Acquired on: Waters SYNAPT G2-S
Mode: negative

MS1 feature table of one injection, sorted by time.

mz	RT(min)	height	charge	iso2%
375.197	6.24	4.4e2	-	-
491.147	6.24	3.8e2	-	-
475.114	6.24	3.5e2	-	-
287.147	6.29	1.4e3	-	-
513.261	6.29	1.3e3	-	-
487.210	6.29	1.2e3	-	-
473.196	6.29	9.9e2	-	-
313.035	6.29	6.1e2	-	-
437.137	6.29	6.0e2	-	-
409.126	6.29	4.1e2	-	-
535.301	6.37	1.1e3	-	-
471.215	6.37	1.1e3	-	-
401.174	6.37	1.0e3	-	-
271.119	6.37	8.9e2	-	-
285.168	6.37	7.8e2	-	-
221.080	6.37	7.5e2	-	-
307.115	6.37	7.1e2	-	-
641.338	6.37	6.3e2	-	-
351.050	6.37	5.2e2	-	-
531.271	6.43	9.4e2	-	-
505.219	6.43	8.6e2	-	-
585.306	6.43	8.0e2	-	-
489.226	6.43	7.4e2	-	-
295.152	6.43	7.3e2	-	-
291.120	6.43	7.2e2	-	-
501.225	6.43	6.9e2	-	-
259.152	6.51	1.4e3	-	-
376.174	6.51	8.3e2	-	-
315.119	6.51	6.8e2	-	-
299.183	6.51	6.3e2	-	-
481.161	6.57	1.5e3	-	-
458.203	6.57	1.3e3	-	-
627.327	6.57	1.3e3	-	-
485.230	6.57	1.2e3	-	-
313.162	6.57	1.2e3	-	-
255.158	6.57	1.1e3	-	-
371.167	6.57	8.1e2	-	-
301.163	6.57	7.8e2	-	-
439.227	6.57	4.8e2	-	-
567.270	6.65	1.4e3	-	-
